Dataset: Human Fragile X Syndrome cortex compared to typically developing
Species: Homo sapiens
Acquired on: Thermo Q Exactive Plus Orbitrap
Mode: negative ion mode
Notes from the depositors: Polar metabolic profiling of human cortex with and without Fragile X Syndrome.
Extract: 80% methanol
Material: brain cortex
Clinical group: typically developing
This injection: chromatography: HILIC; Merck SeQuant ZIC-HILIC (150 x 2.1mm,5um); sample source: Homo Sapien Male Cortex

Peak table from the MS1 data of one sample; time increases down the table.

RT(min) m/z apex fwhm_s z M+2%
10.68 198.917 8.5e4 28 - -
10.68 149.008 7.7e4 17 - -
10.68 414.977 4.9e4 13 - -
10.68 294.029 4.5e4 13 - -
10.68 519.053 4.5e4 13 - -
10.68 336.888 4.1e4 26 - -
10.69 281.005 5.1e4 17 - -
10.71 129.091 1.7e5 58 - -
10.71 378.981 6.5e4 16 - -
10.71 318.989 4.2e4 16 - -
10.71 398.956 3.7e4 15 - -
10.71 353.005 3.6e5 20 - -
10.73 87.007 1.4e5 7 - -
10.73 312.891 1.0e5 23 - -
10.73 252.924 1.0e5 26 - -
10.73 318.094 9.8e4 18 - -
10.73 216.915 4.3e4 25 - -
10.73 314.880 3.9e4 28 - -
10.76 187.024 1.7e5 26 - -
10.76 118.997 4.3e4 23 - -
10.78 111.008 2.6e5 10 - -
10.78 74.992 1.1e5 41 - -
10.78 143.034 8.0e4 23 - -
10.78 175.998 5.2e4 12 - -
10.78 148.990 3.7e4 16 - -
10.78 238.898 3.7e4 18 - -
10.79 313.004 6.5e4 24 - -
10.81 166.974 3.9e5 20 - -
10.81 305.069 2.5e5 17 2 -
10.81 258.182 8.8e4 17 1 -
10.81 230.151 6.8e4 16 - -
10.81 99.044 5.9e4 28 - -
10.83 165.040 2.8e5 23 - -
10.83 132.056 2.1e5 6 - -
10.83 121.040 1.6e5 6 - -
10.83 244.952 1.3e5 17 - -
10.83 145.051 1.2e5 10 - -
10.83 121.051 1.2e5 9 - -
10.83 148.051 1.1e5 19 - -
10.83 168.980 1.1e5 19 - -
10.83 218.012 1.0e5 16 - -
10.83 120.056 1.0e5 19 - -
10.83 122.035 9.7e4 6 - -
10.83 118.040 8.6e4 20 - -
10.83 105.045 8.6e4 19 - -
10.83 226.942 8.4e4 21 - -
10.83 134.035 8.0e4 18 - -
10.83 175.062 7.2e4 7 - -
10.83 133.051 6.8e4 19 - -
10.83 156.935 5.9e4 20 - -
10.83 202.072 5.6e4 18 - -
10.83 186.078 5.2e4 18 - -
10.83 189.077 4.8e4 6 - -
10.83 93.008 4.5e4 7 - -
10.83 107.043 4.4e4 7 - -
10.83 162.066 4.2e4 6 - -
10.83 579.173 4.0e4 20 1 -
10.85 246.062 3.1e5 16 1 -
10.85 633.128 9.7e4 16 - -
10.85 322.930 6.8e4 17 1 -
10.85 92.024 5.6e4 6 - -
10.85 204.938 3.8e4 29 - -
10.86 228.051 1.8e5 15 - -
10.88 103.039 1.4e5 20 - -
10.88 588.076 1.1e5 16 - -
10.88 80.964 6.2e4 9 - -
10.88 199.969 5.1e4 19 - -
10.88 243.062 2.6e5 17 1 -
10.90 248.060 8.7e4 15 - -
10.90 202.942 7.2e4 36 - -
10.90 120.011 6.2e4 29 - -
10.90 329.028 4.8e4 12 - -
10.90 206.030 4.2e4 15 - -
10.93 259.013 1.4e5 19 1 3
10.93 554.124 9.9e4 18 - -
10.93 273.002 4.4e4 13 - -
10.93 220.178 3.8e4 9 - -
10.93 390.982 3.8e4 24 - -
10.93 89.026 3.7e4 15 - -
10.93 275.018 1.3e5 20 1 -
10.93 302.065 9.7e4 31 1 -
10.95 113.034 1.2e5 20 - -
10.95 337.035 4.3e4 16 - -
10.95 152.926 3.9e4 42 - -
10.98 121.028 2.6e5 7 - -
10.98 355.088 8.4e4 15 1 -
10.98 464.000 5.6e4 19 - -
10.98 278.034 3.7e4 18 1 -
11.00 107.035 3.3e5 20 - -
11.00 88.987 2.6e5 18 - -
11.00 131.034 9.0e4 6 - -
11.00 288.950 8.5e4 15 - -
11.00 163.062 8.5e4 19 - -
11.00 219.051 8.0e4 19 - -
11.00 157.051 7.9e4 19 - -
11.00 210.972 6.5e4 13 - -
11.00 92.024 5.8e4 13 - -
11.02 115.075 2.5e5 15 1 -
11.02 397.038 7.5e4 15 - -
11.02 80.964 6.2e4 7 - -
11.02 162.066 4.3e4 9 - -
11.02 248.041 3.8e4 15 - -
11.05 443.021 1.6e5 19 1 -
11.05 130.040 9.6e4 18 - -
11.05 91.029 8.2e4 25 - -
11.05 191.010 6.3e4 13 - -
11.05 147.067 5.3e4 9 - -
11.05 351.057 5.0e4 14 - -
11.05 189.077 4.8e4 9 - -
11.05 187.062 4.6e4 18 - -
11.05 561.977 4.5e4 12 - -
11.08 345.025 3.8e4 12 - -
11.10 293.045 2.7e5 25 1 -
11.10 98.955 2.5e5 9 - -
11.10 83.024 1.5e5 16 - -
11.10 561.967 3.9e4 10 - -
11.12 191.026 7.1e4 25 - -
11.15 115.075 2.3e5 9 - -
11.15 112.011 9.4e4 23 - -
11.15 348.903 5.7e4 24 - -
11.15 293.997 5.7e4 22 - -
11.15 539.985 4.4e4 13 - -
11.15 463.986 4.0e4 20 1 -
11.15 270.926 4.0e4 25 - -
11.17 118.941 2.0e5 13 - -
11.17 87.007 1.9e5 28 - -
11.17 372.971 1.6e5 22 - -
11.17 194.936 1.2e5 23 - -
11.17 200.986 1.1e5 23 - -
11.17 254.904 5.3e4 22 - -
11.17 188.056 5.0e4 22 - -
11.17 189.040 5.0e4 28 - -
11.19 129.018 2.4e5 25 - -
11.19 294.993 2.0e5 23 - -
11.19 85.028 1.6e5 18 - -
11.19 79.956 1.3e5 10 - -
11.19 252.915 1.2e5 22 - -
11.19 216.919 1.0e5 23 - -
11.19 97.958 6.5e4 18 - -
11.19 371.975 4.6e4 22 - -
11.19 236.893 4.4e4 14 - -
11.19 176.932 3.7e4 19 - -
11.19 174.012 3.7e4 10 - -
11.22 363.035 7.1e4 16 - -
11.22 196.923 6.9e4 10 - -
11.22 136.939 6.6e4 16 - -
11.22 98.963 6.0e4 18 - -
11.22 262.057 4.3e4 26 - -
11.22 232.883 4.4e4 16 - -
11.22 336.858 3.8e4 11 - -
11.24 173.008 3.2e5 22 - -
11.24 121.028 2.7e5 16 - -
11.24 625.187 2.7e5 18 1 7
11.24 115.075 2.3e5 6 - -
11.24 218.905 5.3e4 12 - -
11.24 530.094 5.3e4 13 1 -
11.24 158.934 4.6e4 22 - -
11.24 336.868 4.0e4 18 - -
11.24 212.988 3.6e4 10 - -
11.27 90.970 1.7e5 73 - -
11.27 85.028 1.4e5 10 - -
11.27 404.044 8.2e4 25 - -
11.27 145.013 3.7e4 18 - -
11.29 87.007 1.8e5 15 - -
11.29 303.084 1.6e5 3 1 -
11.29 401.051 1.0e5 3 - -
11.29 131.034 8.6e4 15 - -
11.29 432.971 8.0e4 21 - -
11.29 285.073 7.3e4 3 1 -
11.29 175.043 4.0e4 12 - -
11.32 107.035 3.2e5 7 - -
11.32 143.107 2.1e5 10 - -
11.32 83.024 1.3e5 7 - -
11.32 145.051 1.1e5 9 - -
11.32 157.051 8.3e4 7 - -
11.32 121.051 8.2e4 7 - -
11.32 134.035 7.7e4 7 - -
11.32 136.051 7.5e4 9 - -
11.32 133.051 7.1e4 7 - -
11.32 175.062 5.5e4 6 - -
11.32 147.067 5.4e4 7 - -
11.32 162.066 5.3e4 6 - -
11.32 150.066 4.8e4 7 - -
11.32 143.034 4.1e4 15 - -
11.34 88.039 3.6e5 28 - -
11.34 187.024 1.8e5 20 - -
11.34 144.056 4.4e4 7 - -
11.37 462.067 5.1e4 16 - -
11.37 292.892 4.7e4 20 - -
11.39 604.071 2.3e5 18 1 7
11.39 175.024 1.3e5 23 - -
11.39 235.046 5.0e4 10 - -
11.39 230.529 3.9e4 16 - -
11.41 103.039 1.2e5 191 - -
11.44 234.914 1.1e5 55 - -
11.44 312.891 4.8e4 45 - -
11.46 217.138 5.2e4 16 - -
11.49 252.924 8.2e4 37 - -
11.49 198.917 4.7e4 51 - -
11.52 285.073 6.5e4 3 - -
11.54 145.051 1.2e5 9 - -
11.54 175.043 4.4e4 87 - -
11.56 80.964 6.8e4 47 - -
11.56 251.041 4.1e4 19 - -
11.56 89.020 3.6e4 19 - -
11.58 74.992 1.3e5 34 - -
11.61 305.046 4.7e4 20 - -
11.63 422.088 3.6e5 17 1 4
11.66 121.028 2.7e5 35 - -
11.66 132.056 2.7e5 12 - -
11.66 83.024 1.7e5 36 - -
11.66 121.040 1.7e5 71 - -
11.66 131.035 1.3e5 6 - -
11.66 122.035 1.3e5 32 - -
11.66 130.040 1.2e5 31 - -
11.66 121.051 1.1e5 31 - -
11.66 163.062 1.1e5 44 - -
11.66 307.080 1.1e5 64 - -
11.66 360.971 6.1e4 20 1 -
11.66 124.050 5.8e4 28 - -
11.66 160.051 4.9e4 9 - -
11.66 190.073 3.9e4 25 - -
11.66 272.089 4.7e4 32 1 -
11.68 338.989 3.9e5 23 - -
11.68 338.049 7.5e4 23 - -
11.68 308.073 3.9e4 38 - -
11.73 166.053 2.5e5 135 1 -
11.73 91.029 1.3e5 32 - -
11.73 134.035 1.2e5 31 - -
11.73 131.035 7.7e4 6 - -
11.73 144.056 4.9e4 25 - -
11.75 404.131 3.2e5 17 1 -
11.75 320.978 8.2e4 17 1 -
11.75 194.939 3.6e4 54 - -
11.83 109.039 3.2e5 29 - -
11.83 145.051 1.9e5 16 - -
11.83 85.028 1.6e5 7 - -
11.83 148.051 1.5e5 31 - -
11.83 136.051 1.1e5 29 - -
11.83 131.035 1.1e5 10 - -
11.83 133.051 9.9e4 6 - -
11.83 105.045 9.9e4 26 - -
11.83 157.051 9.6e4 31 - -
11.83 175.062 8.5e4 16 - -
11.83 92.024 7.9e4 38 - -
11.83 123.055 7.2e4 44 - -
11.83 110.035 6.8e4 25 - -
11.83 82.040 6.8e4 31 - -
11.83 149.046 6.6e4 4 - -
11.83 147.067 6.3e4 20 - -
11.83 162.066 6.2e4 15 - -
11.83 186.078 6.1e4 25 - -
11.83 95.024 5.8e4 28 - -
11.83 154.965 5.5e4 19 - -
11.83 198.078 5.5e4 10 - -
11.83 187.062 5.2e4 28 - -
11.83 125.034 5.1e4 16 - -
11.83 177.077 4.6e4 25 - -
11.85 147.029 1.1e5 19 - -
11.85 279.073 4.7e4 19 - -
11.85 376.100 4.4e4 22 1 -
11.85 126.055 3.9e4 60 - -
11.87 88.039 3.6e5 16 - -
11.87 196.928 4.4e4 67 - -
11.87 304.061 3.7e4 20 - -
11.90 159.113 3.5e5 22 - -
11.90 390.116 1.0e5 19 1 -
11.90 86.023 4.3e4 35 - -
11.90 94.029 4.1e4 45 - -
11.92 302.052 1.1e5 19 1 -
11.92 180.957 5.2e4 57 - -
11.95 244.167 3.7e5 22 - -
11.95 85.028 2.9e5 7 1 -
11.95 122.966 4.8e4 64 - -
11.97 93.008 5.0e4 32 - -
11.97 146.071 4.9e4 9 - -
11.97 97.039 3.8e4 51 - -
12.00 579.028 1.0e5 20 1 -
12.00 107.043 6.9e4 31 - -
12.00 543.952 6.2e4 20 - -
12.00 245.170 4.7e4 22 - -
12.02 131.035 6.0e4 4 - -
12.04 85.028 3.2e5 6 - -
12.04 120.995 1.0e5 16 - -
12.04 94.992 7.6e4 80 - -
12.04 204.033 6.5e4 23 - -
12.07 521.984 1.8e5 22 1 7
12.07 173.008 1.7e5 19 - -
12.07 115.002 1.1e5 22 - -
12.07 136.948 8.9e4 66 - -
12.07 248.023 6.6e4 19 - -
12.12 176.941 6.8e4 63 - -
12.14 224.915 4.2e4 56 - -
12.17 162.959 4.3e4 44 - -
12.19 90.970 1.7e5 67 - -
12.19 294.029 7.7e4 16 - -
12.19 158.943 6.1e4 63 - -
12.21 485.199 1.6e5 19 1 5
12.21 74.992 1.3e5 71 - -
12.21 156.942 5.3e4 66 - -
12.24 88.039 3.1e5 9 - -
12.24 123.901 9.5e4 35 - -
12.24 132.867 9.4e4 22 - -
12.24 208.934 7.5e4 67 - -
12.26 122.035 1.5e5 6 - -
12.26 120.056 1.2e5 9 - -
12.26 130.040 1.2e5 7 - -
12.26 239.871 1.0e5 28 - -
12.26 118.040 1.0e5 22 - -
12.26 175.062 8.1e4 10 - -
12.26 147.067 7.9e4 6 - -
12.26 189.077 6.5e4 23 - -
12.26 187.062 5.4e4 9 - -
12.26 107.043 5.2e4 9 - -
12.26 323.146 4.6e4 18 - -
12.26 95.024 4.4e4 6 - -
12.26 93.008 4.4e4 7 - -
12.26 202.073 4.1e4 6 - -
12.26 146.071 3.8e4 9 - -
12.26 597.151 3.8e4 20 2 -
12.29 166.053 2.5e5 17 - -
12.29 134.864 5.0e4 20 - -
12.29 155.946 4.8e4 32 - -
12.32 318.848 4.2e4 28 - -
12.34 232.924 1.5e5 51 - -
12.34 421.056 4.7e4 20 1 -
12.34 240.871 2.0e5 34 - -
12.34 238.870 1.3e5 39 - -
12.36 131.035 8.4e4 10 - -
12.36 236.870 8.2e4 32 - -
12.38 110.023 2.4e5 7 - -
12.38 242.873 9.4e4 28 - -
12.38 110.035 6.1e4 6 - -
12.38 124.050 3.9e4 9 - -
12.39 237.871 1.3e5 29 - -
12.39 234.872 1.2e5 33 - -
12.41 189.003 1.8e5 17 - -
12.41 351.051 4.8e4 15 - -
12.41 404.116 1.5e5 14 - -
12.41 252.133 1.3e5 19 - -
12.43 162.892 4.3e4 41 - -
12.44 350.110 6.2e4 18 1 -
12.44 398.238 5.0e4 14 - -
12.46 483.292 3.7e4 16 1 -
12.48 109.039 2.4e5 13 - -
12.48 145.051 1.9e5 6 - -
12.48 121.040 1.6e5 14 - -
12.48 83.024 1.6e5 13 - -
12.48 148.051 1.3e5 13 - -
12.48 131.035 1.2e5 4 - -
12.48 122.035 1.2e5 7 - -
12.48 134.035 1.1e5 7 - -
12.48 157.051 1.1e5 6 - -
12.48 163.062 1.1e5 7 - -
12.48 171.067 1.1e5 7 - -
12.48 136.051 9.2e4 13 - -
12.48 105.045 7.8e4 7 - -
12.48 186.078 7.1e4 7 - -
12.48 175.062 6.9e4 7 - -
12.48 216.135 6.7e4 19 - -
12.48 133.051 6.6e4 13 - -
12.48 107.024 6.4e4 7 - -
12.48 162.066 6.2e4 6 - -
12.48 160.051 5.1e4 6 - -
12.48 187.062 5.0e4 7 - -
12.48 124.050 4.6e4 7 - -
12.48 149.046 4.6e4 10 - -
12.48 144.056 4.4e4 10 - -
12.48 186.160 4.3e4 23 - -
12.48 137.035 4.3e4 13 - -
12.51 132.056 2.5e5 7 - -
12.51 111.007 2.0e5 10 - -
12.51 92.024 8.4e4 7 - -
12.51 150.066 6.3e4 13 - -
12.51 147.067 6.1e4 7 - -
12.51 328.128 5.7e4 20 - -
12.51 177.077 4.5e4 12 - -
12.51 483.986 4.4e4 25 - -
12.51 202.073 4.1e4 6 - -
12.51 146.035 3.7e4 7 - -
12.51 125.034 3.7e4 7 - -
12.53 110.999 4.1e4 90 - -
12.55 121.028 2.6e5 32 - -
12.58 449.944 5.2e4 15 1 -
12.58 446.943 5.1e4 17 - -
12.58 462.004 1.0e5 25 - -
12.58 320.047 9.7e4 13 - -
12.58 302.038 8.3e4 14 - -
12.60 159.527 2.0e5 19 - -
12.60 364.026 9.9e4 23 1 -
12.60 444.942 7.7e4 17 - -
12.60 445.941 7.6e4 17 - -
12.60 441.943 6.7e4 14 - -
12.60 443.942 4.5e4 13 - -
12.60 441.985 3.8e4 16 - -
12.61 242.055 5.0e4 13 - -
12.61 679.085 3.7e4 11 - -
12.63 172.061 2.1e5 16 - -
12.63 196.061 1.9e5 19 1 -
12.63 358.018 1.0e5 17 1 -
